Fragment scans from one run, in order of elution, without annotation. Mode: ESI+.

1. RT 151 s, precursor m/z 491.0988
116.027 = 2
120.035 = 9
136.024 = 27
137.027 = 3
154.015 = 3
199.033 = 3
217.052 = 4
227.018 = 3
229.068 = 100
230.071 = 12
235.055 = 10
245.036 = 21
246.038 = 4
263.039 = 6
344.053 = 9
374.029 = 3

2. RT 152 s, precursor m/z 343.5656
86.062 = 6
112.042 = 13
113.025 = 2
120.032 = 9
127.036 = 9
140.025 = 2
142.041 = 40
154.034 = 2
155.021 = 6
156.033 = 21
157.045 = 6
169.041 = 13
183.076 = 6
185.090 = 5
186.061 = 11
197.025 = 8
213.076 = 3
214.044 = 34
215.047 = 3
216.046 = 3
217.046 = 5
229.064 = 100
230.066 = 11
231.042 = 3
243.037 = 3
310.075 = 3
311.059 = 11
312.060 = 2

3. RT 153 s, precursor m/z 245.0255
86.060 = 4
91.015 = 1
93.030 = 1
98.017 = 5
103.008 = 1
105.026 = 1
113.030 = 1
120.030 = 28
121.032 = 4
122.029 = 1
125.004 = 1
125.020 = 1
130.991 = 2
138.011 = 1
148.013 = 2
153.002 = 6
154.009 = 34
155.013 = 1
160.999 = 1
172.042 = 7
173.045 = 1
189.027 = 1
197.051 = 2
199.037 = 1
202.046 = 2
215.039 = 1
217.042 = 12
218.045 = 2
228.006 = 2
245.026 = 100

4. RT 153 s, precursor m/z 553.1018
86.060 = 4
141.043 = 3
155.053 = 4
183.036 = 2
200.056 = 10
228.038 = 8
229.058 = 24
230.061 = 3
325.050 = 4
326.070 = 100
327.073 = 16
553.101 = 2

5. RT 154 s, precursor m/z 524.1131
86.058 = 23
116.019 = 31
120.028 = 10
136.015 = 10
169.059 = 75
170.063 = 6
183.068 = 4
185.084 = 20
197.042 = 100
198.044 = 11
211.050 = 5
213.066 = 23
214.069 = 2
215.045 = 7
217.039 = 5
229.053 = 3
233.026 = 4
244.021 = 3
245.020 = 5
261.009 = 7
263.025 = 14
264.023 = 2
296.064 = 2
310.076 = 44
311.079 = 8
312.054 = 93
313.057 = 15
326.059 = 6
357.052 = 3
360.034 = 5
381.118 = 12
408.013 = 7
409.100 = 26
410.102 = 8
425.091 = 6
524.113 = 7

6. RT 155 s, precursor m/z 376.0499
86.056 = 10
103.007 = 4
110.020 = 6
116.017 = 4
120.026 = 45
121.027 = 3
183.064 = 5
185.080 = 4
213.062 = 3
217.034 = 21
223.052 = 3
229.049 = 100
230.053 = 11
245.015 = 21
246.016 = 3
251.032 = 2
263.017 = 3
279.043 = 3
376.050 = 27

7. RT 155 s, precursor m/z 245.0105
98.012 = 8
103.004 = 1
120.023 = 47
121.025 = 3
126.017 = 1
130.986 = 1
152.991 = 3
153.999 = 25
155.003 = 2
172.029 = 4
217.029 = 8
218.032 = 1
245.011 = 100

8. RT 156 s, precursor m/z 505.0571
86.055 = 9
116.014 = 3
118.991 = 2
136.010 = 19
137.013 = 3
169.051 = 2
183.062 = 2
197.033 = 3
212.985 = 5
226.010 = 7
229.045 = 100
230.003 = 34
230.048 = 12
231.004 = 4
249.041 = 12
250.043 = 2
277.022 = 4
339.039 = 3
468.020 = 4

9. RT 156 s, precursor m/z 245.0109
98.013 = 10
103.006 = 2
120.023 = 61
121.026 = 4
130.985 = 2
137.003 = 2
152.992 = 5
154.000 = 28
154.999 = 2
172.029 = 6
197.034 = 1
217.027 = 10
245.011 = 100

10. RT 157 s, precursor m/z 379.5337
84.005 = 19
102.008 = 57
115.034 = 5
118.032 = 100
119.033 = 6
120.025 = 39
141.037 = 9
143.052 = 52
169.019 = 15
169.057 = 7
171.035 = 49
172.036 = 5
183.029 = 19
194.035 = 9
197.037 = 9
199.018 = 28
217.034 = 87
218.039 = 10
219.049 = 9
226.999 = 62
228.003 = 7
229.013 = 36
229.049 = 6
245.017 = 97
246.020 = 14
247.019 = 13
268.043 = 61
269.046 = 9
273.033 = 7
316.021 = 12
326.023 = 29
327.029 = 6
342.024 = 10
344.025 = 86
345.028 = 11
373.999 = 6

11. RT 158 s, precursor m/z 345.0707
83.024 = 3
86.059 = 32
93.002 = 3
95.021 = 3
110.023 = 100
111.026 = 8
116.020 = 58
117.025 = 6
120.031 = 3
132.044 = 2
138.006 = 8
148.011 = 10
165.991 = 11
178.056 = 27
179.061 = 4
183.071 = 7
206.043 = 3
211.049 = 3
217.057 = 10
223.015 = 2
223.058 = 53
224.062 = 6
229.055 = 58
230.060 = 6
234.021 = 9
241.013 = 2
248.994 = 3
251.042 = 79
252.042 = 7
255.063 = 4
261.018 = 3
279.026 = 3
319.072 = 2
330.051 = 3
331.037 = 4
343.024 = 2

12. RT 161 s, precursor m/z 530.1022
120.037 = 7
127.040 = 25
155.025 = 22
217.054 = 2
229.071 = 100
230.072 = 13
245.039 = 2
274.054 = 3
284.034 = 3
302.038 = 10
376.086 = 7
399.054 = 4
530.101 = 14

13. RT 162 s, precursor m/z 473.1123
86.068 = 6
116.029 = 6
120.040 = 8
136.029 = 2
217.058 = 14
218.064 = 2
229.076 = 100
230.080 = 14
245.042 = 12
376.096 = 5
473.114 = 6

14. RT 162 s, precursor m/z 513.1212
84.017 = 8
86.068 = 6
98.028 = 2
101.038 = 5
118.048 = 2
120.042 = 18
126.014 = 5
148.013 = 3
167.065 = 5
169.079 = 3
171.094 = 29
172.096 = 3
195.050 = 6
197.065 = 4
199.044 = 5
199.080 = 14
209.025 = 3
217.064 = 15
227.030 = 9
245.035 = 100
246.038 = 12
292.072 = 4
318.077 = 4
326.069 = 2
342.071 = 11
343.074 = 3
344.071 = 7
355.047 = 2
358.098 = 2
427.130 = 3
455.118 = 13
456.121 = 4
472.140 = 5
486.112 = 4

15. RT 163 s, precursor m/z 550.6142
86.068 = 5
116.034 = 3
120.042 = 5
127.046 = 6
133.017 = 5
136.032 = 30
137.033 = 3
155.031 = 21
183.090 = 11
213.019 = 11
217.063 = 17
218.067 = 3
230.040 = 100
231.042 = 11
235.068 = 20
236.071 = 3
240.093 = 4
245.050 = 11
246.052 = 2
252.053 = 4
263.054 = 10
337.113 = 13
338.118 = 2
360.076 = 3
365.101 = 20
366.101 = 3
399.072 = 4

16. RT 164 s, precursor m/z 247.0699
82.038 = 5
91.038 = 2
99.066 = 6
100.051 = 4
103.023 = 13
105.033 = 6
113.001 = 18
115.019 = 3
117.040 = 6
120.045 = 100
121.022 = 2
121.053 = 10
133.024 = 4
148.042 = 7
154.032 = 10
155.028 = 4
156.026 = 4
156.041 = 4
157.055 = 6
159.058 = 4
165.039 = 6
174.078 = 52
175.084 = 7
185.902 = 9
186.971 = 4
193.955 = 4
202.066 = 12
219.083 = 34
220.082 = 7
220.104 = 6
221.065 = 3
223.080 = 4
245.054 = 5
247.071 = 88

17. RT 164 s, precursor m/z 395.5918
86.071 = 45
91.025 = 32
110.036 = 13
116.036 = 34
119.013 = 14
120.044 = 57
127.051 = 14
130.026 = 17
132.041 = 20
136.035 = 95
144.039 = 23
145.032 = 62
155.035 = 47
156.034 = 31
157.033 = 17
168.029 = 29
169.028 = 12
178.033 = 16
183.037 = 15
203.023 = 39
217.032 = 76
217.069 = 44
229.028 = 76
229.087 = 100
230.035 = 14
230.091 = 14
233.055 = 21
239.057 = 15
245.055 = 43
261.046 = 36
286.096 = 16
302.062 = 21
318.050 = 23
377.037 = 12
383.112 = 30
394.061 = 18

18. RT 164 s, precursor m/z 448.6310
84.019 = 18
86.070 = 25
87.071 = 5
89.031 = 5
101.041 = 14
110.038 = 9
116.036 = 100
117.040 = 4
120.045 = 28
121.047 = 8
126.018 = 12
143.075 = 5
147.034 = 5
154.113 = 6
159.043 = 4
171.099 = 44
172.105 = 4
195.052 = 4
197.071 = 6
199.083 = 14
205.991 = 4
211.118 = 4
217.069 = 15
218.070 = 4
223.040 = 5
226.052 = 4
227.034 = 14
229.087 = 16
244.061 = 5
245.056 = 7
273.054 = 7
292.076 = 5
314.088 = 6
342.079 = 15
358.109 = 4
427.137 = 6

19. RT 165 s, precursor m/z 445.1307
86.075 = 6
91.031 = 4
116.041 = 5
119.020 = 5
120.049 = 9
127.054 = 13
132.067 = 2
136.041 = 100
137.043 = 9
155.043 = 17
183.103 = 4
217.079 = 26
218.080 = 4
229.096 = 58
230.100 = 7
235.084 = 53
236.085 = 6
245.066 = 19
246.069 = 3
252.070 = 2
254.085 = 2
261.057 = 2
263.072 = 18
264.080 = 2
286.102 = 13
302.074 = 3
337.138 = 3
342.092 = 2
360.103 = 4
365.124 = 3
383.131 = 51
384.135 = 12
399.101 = 26
400.104 = 10

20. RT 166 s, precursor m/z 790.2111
86.075 = 2
110.042 = 2
116.040 = 2
120.049 = 10
127.053 = 6
136.041 = 14
137.042 = 2
155.043 = 11
183.103 = 6
195.064 = 2
211.092 = 2
217.078 = 8
229.097 = 34
230.055 = 2
230.099 = 4
233.069 = 11
234.072 = 2
240.111 = 2
244.065 = 2
245.067 = 6
261.057 = 8
286.102 = 13
287.104 = 2
348.077 = 2
383.131 = 18
384.129 = 4
390.081 = 4
399.097 = 1
408.091 = 1
505.117 = 2
530.160 = 2
531.165 = 2
786.251 = 2
787.256 = 2
788.248 = 1
790.210 = 100

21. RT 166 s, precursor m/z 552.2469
86.076 = 16
87.078 = 2
98.036 = 3
120.053 = 2
126.024 = 3
136.044 = 3
183.107 = 24
184.110 = 2
200.092 = 2
211.096 = 32
212.098 = 4
229.102 = 100
230.060 = 6
230.105 = 11
324.154 = 27
325.156 = 5
342.159 = 12
343.165 = 3
421.186 = 4
439.194 = 7
552.247 = 70

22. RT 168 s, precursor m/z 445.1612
86.080 = 11
91.037 = 3
116.050 = 5
119.026 = 6
120.058 = 9
127.062 = 9
136.050 = 100
137.053 = 10
155.053 = 14
156.056 = 3
217.092 = 25
218.095 = 4
229.112 = 60
230.115 = 5
233.086 = 2
235.100 = 58
236.101 = 10
245.082 = 22
246.087 = 5
254.103 = 4
263.090 = 19
264.095 = 4
286.123 = 13
287.127 = 2
302.095 = 3
331.110 = 3
337.161 = 5
360.122 = 5
365.152 = 4
383.158 = 57
384.159 = 14
399.130 = 29
400.133 = 8
417.133 = 3

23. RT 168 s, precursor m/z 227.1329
84.071 = 2
85.900 = 1
86.080 = 51
87.080 = 4
87.925 = 1
96.061 = 2
98.078 = 2
113.014 = 2
114.014 = 1
114.069 = 10
115.075 = 1
126.066 = 1
142.026 = 1
143.083 = 2
144.057 = 1
152.078 = 1
153.079 = 1
154.131 = 19
155.135 = 1
157.069 = 2
164.112 = 1
168.067 = 1
170.067 = 2
171.085 = 1
182.096 = 2
182.120 = 12
183.060 = 3
183.128 = 3
199.142 = 17
200.144 = 3
201.032 = 1
201.084 = 2
209.131 = 2
227.132 = 100

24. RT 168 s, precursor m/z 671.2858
86.080 = 5
98.041 = 2
120.058 = 11
126.030 = 4
169.103 = 2
171.117 = 4
195.077 = 5
197.092 = 2
199.106 = 3
215.100 = 3
217.093 = 14
218.095 = 4
229.114 = 3
230.072 = 4
244.082 = 2
245.082 = 11
263.089 = 7
279.119 = 7
296.140 = 2
312.134 = 2
342.116 = 3
360.124 = 4
376.153 = 9
473.186 = 100
474.188 = 28
475.190 = 5
671.286 = 9

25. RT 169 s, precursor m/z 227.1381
86.082 = 76
87.084 = 3
87.097 = 2
98.080 = 6
99.075 = 4
113.016 = 2
114.073 = 10
115.032 = 2
118.045 = 4
154.136 = 17
155.136 = 2
169.063 = 2
181.067 = 4
181.138 = 2
182.088 = 2
182.124 = 29
183.059 = 4
199.119 = 2
199.148 = 8
227.139 = 100

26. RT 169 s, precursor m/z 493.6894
86.081 = 15
116.022 = 3
116.051 = 100
117.053 = 4
120.061 = 19
127.066 = 6
136.053 = 46
137.056 = 7
155.056 = 19
166.060 = 4
171.121 = 7
183.080 = 3
183.119 = 8
197.082 = 3
211.108 = 6
215.106 = 5
217.097 = 22
218.103 = 6
229.117 = 9
230.120 = 5
235.073 = 4
235.105 = 35
244.093 = 5
245.091 = 21
249.081 = 3
252.093 = 8
263.095 = 13
331.103 = 3
337.170 = 22
342.127 = 3
365.157 = 20
366.156 = 4
399.135 = 12
480.204 = 10
481.202 = 3
492.175 = 4

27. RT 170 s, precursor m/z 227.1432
86.084 = 42
87.087 = 3
98.080 = 2
112.097 = 1
114.075 = 10
115.078 = 1
154.137 = 9
155.140 = 3
171.086 = 2
181.073 = 2
182.128 = 13
183.133 = 3
199.109 = 1
199.151 = 15
227.144 = 100

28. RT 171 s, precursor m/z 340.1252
86.084 = 2
107.035 = 12
116.057 = 8
120.068 = 2
135.039 = 2
136.047 = 3
137.055 = 5
168.034 = 13
177.076 = 2
185.084 = 8
195.068 = 2
204.089 = 2
205.093 = 2
206.106 = 3
207.091 = 2
212.091 = 11
218.066 = 2
219.073 = 4
223.060 = 2
233.090 = 7
234.096 = 71
235.101 = 7
312.135 = 2
325.159 = 3
340.125 = 100

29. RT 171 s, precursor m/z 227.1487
85.882 = 6
86.024 = 4
86.086 = 23
86.099 = 12
87.016 = 7
87.088 = 6
94.014 = 8
106.052 = 7
110.045 = 7
114.074 = 16
115.078 = 5
126.072 = 12
152.035 = 8
153.832 = 5
180.103 = 6
181.068 = 15
181.148 = 8
182.077 = 6
182.132 = 23
183.110 = 8
183.134 = 7
199.160 = 16
227.147 = 100

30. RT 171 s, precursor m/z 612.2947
84.035 = 4
86.088 = 7
101.061 = 5
118.075 = 6
120.069 = 12
169.118 = 6
171.133 = 18
174.050 = 77
175.052 = 6
195.095 = 6
197.109 = 6
199.090 = 8
199.125 = 39
200.128 = 6
217.112 = 9
227.081 = 18
229.096 = 5
229.132 = 5
230.092 = 8
245.092 = 32
246.096 = 4
247.105 = 3
259.131 = 34
260.132 = 6
287.122 = 100
288.127 = 15
296.168 = 6
298.184 = 11
326.172 = 4
342.148 = 11
344.148 = 40
345.152 = 6
395.225 = 6
455.220 = 7
583.267 = 19
584.268 = 8

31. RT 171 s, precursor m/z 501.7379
86.088 = 41
116.057 = 5
120.069 = 18
127.072 = 10
136.063 = 51
137.064 = 5
155.067 = 20
183.133 = 6
185.147 = 44
186.150 = 6
211.124 = 6
213.139 = 41
214.142 = 7
217.113 = 21
218.114 = 4
229.133 = 100
230.136 = 10
233.108 = 5
245.105 = 21
246.108 = 4
261.098 = 7
286.150 = 18
302.121 = 4
337.189 = 3
358.177 = 4
371.164 = 3
376.185 = 10
377.193 = 3
380.161 = 4
383.192 = 49
384.195 = 13
388.157 = 3
399.163 = 22
400.171 = 6
408.153 = 9
473.234 = 4

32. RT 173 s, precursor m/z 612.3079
86.090 = 11
101.063 = 5
116.061 = 8
119.051 = 7
120.072 = 24
136.064 = 7
169.122 = 7
171.139 = 15
174.054 = 100
175.056 = 10
183.139 = 6
195.099 = 8
197.116 = 6
199.096 = 5
199.129 = 39
200.136 = 6
217.119 = 14
227.088 = 13
229.138 = 14
230.097 = 19
245.101 = 28
259.137 = 38
260.143 = 5
287.128 = 66
288.128 = 8
296.173 = 5
298.191 = 9
326.150 = 5
326.182 = 5
342.158 = 10
344.155 = 33
345.166 = 5
395.234 = 5
455.231 = 12
583.283 = 15
584.283 = 6

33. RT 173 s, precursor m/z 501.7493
84.040 = 5
86.090 = 47
116.062 = 10
120.073 = 20
126.045 = 6
127.075 = 13
136.066 = 37
137.069 = 6
146.049 = 5
155.067 = 15
171.143 = 9
173.073 = 5
183.135 = 6
185.151 = 29
186.161 = 5
211.126 = 12
213.144 = 31
217.116 = 28
218.119 = 5
221.111 = 5
229.102 = 6
229.138 = 100
230.137 = 11
233.116 = 8
245.112 = 20
261.098 = 6
263.120 = 6
286.156 = 12
360.171 = 10
365.195 = 10
383.201 = 48
387.682 = 6
388.174 = 5
399.177 = 11
408.161 = 9
473.247 = 5

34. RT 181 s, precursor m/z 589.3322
86.097 = 10
116.070 = 5
120.079 = 5
126.056 = 2
127.087 = 2
133.041 = 2
134.022 = 3
139.124 = 3
148.112 = 3
151.050 = 35
152.034 = 8
156.080 = 3
163.052 = 11
167.119 = 2
181.060 = 2
184.076 = 47
185.079 = 3
215.139 = 5
219.114 = 21
220.117 = 3
229.154 = 27
230.116 = 3
230.154 = 3
236.140 = 38
237.140 = 8
244.125 = 3
245.113 = 13
264.134 = 24
265.139 = 3
319.148 = 11
320.146 = 2
326.207 = 100
327.207 = 20
347.141 = 14
361.200 = 4
475.243 = 2

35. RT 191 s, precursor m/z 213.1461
84.960 = 1
86.097 = 4
99.064 = 1
110.060 = 2
116.067 = 2
123.121 = 1
125.065 = 2
138.126 = 2
139.108 = 1
141.142 = 1
156.042 = 1
162.009 = 1
166.121 = 1
169.143 = 1
170.052 = 1
170.091 = 2
171.111 = 1
183.151 = 3
185.169 = 4
189.010 = 2
190.085 = 1
191.060 = 1
211.145 = 1
213.146 = 100

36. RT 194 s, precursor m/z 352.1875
81.032 = 3
96.039 = 4
105.067 = 4
116.070 = 9
121.080 = 3
123.056 = 4
124.074 = 3
137.105 = 5
139.054 = 3
146.060 = 3
146.085 = 3
147.112 = 3
149.072 = 3
161.107 = 9
165.023 = 3
165.065 = 6
166.085 = 3
172.033 = 3
179.015 = 3
179.119 = 79
180.044 = 3
180.119 = 4
194.117 = 9
195.106 = 3
207.113 = 7
207.161 = 3
221.121 = 3
235.107 = 100
235.182 = 3
236.110 = 10
261.125 = 4
278.184 = 6
279.204 = 4
284.067 = 4
291.093 = 3
352.187 = 28

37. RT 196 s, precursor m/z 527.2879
120.082 = 3
145.067 = 2
166.088 = 3
172.078 = 13
185.046 = 5
199.063 = 2
200.070 = 100
201.074 = 12
229.155 = 26
230.158 = 4
264.165 = 6
271.143 = 36
272.147 = 5
299.140 = 41
300.143 = 7

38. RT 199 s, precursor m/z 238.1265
81.064 = 2
84.045 = 4
96.044 = 3
105.032 = 2
110.057 = 3
111.074 = 1
114.090 = 2
128.063 = 2
134.887 = 2
137.044 = 1
142.048 = 1
148.086 = 2
150.042 = 2
151.919 = 2
152.106 = 6
152.950 = 1
161.087 = 2
173.119 = 2
176.052 = 1
176.108 = 1
177.114 = 2
178.067 = 2
192.070 = 3
194.102 = 4
194.130 = 2
195.069 = 2
198.112 = 45
204.082 = 2
206.101 = 1
208.080 = 2
208.102 = 1
220.113 = 4
222.092 = 2
223.100 = 2
224.091 = 4
238.126 = 100

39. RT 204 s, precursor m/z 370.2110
86.096 = 16
132.055 = 2
133.039 = 2
160.050 = 16
161.056 = 2
178.062 = 67
179.062 = 7
183.110 = 2
183.146 = 19
188.045 = 9
206.056 = 45
207.057 = 5
211.143 = 6
212.139 = 3
217.075 = 4
229.081 = 2
229.156 = 66
230.158 = 10
231.085 = 3
241.152 = 2
242.142 = 2
255.119 = 3
273.136 = 100
274.138 = 25
301.130 = 74
302.138 = 7
323.090 = 2

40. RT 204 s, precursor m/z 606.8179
86.097 = 5
119.046 = 5
120.080 = 7
127.087 = 10
133.059 = 7
136.076 = 44
137.079 = 8
154.121 = 5
155.081 = 11
183.150 = 10
194.117 = 8
217.133 = 20
218.133 = 6
224.143 = 5
227.108 = 7
229.156 = 8
230.114 = 100
237.164 = 8
245.126 = 10
265.153 = 8
287.181 = 5
337.226 = 15
344.185 = 19
345.183 = 7
365.216 = 20
366.223 = 9
375.208 = 5
376.192 = 5
399.200 = 12
472.243 = 10
489.236 = 5
540.722 = 6
583.317 = 13
583.359 = 5
594.316 = 9
605.246 = 6

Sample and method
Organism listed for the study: Escherichia coli
Mass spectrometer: maXis 4G
Extract: solid-phase extraction, methanol eluate
Material: culture supernatant
Medium: tryptic soy broth
Title: AMG Bloom Attack
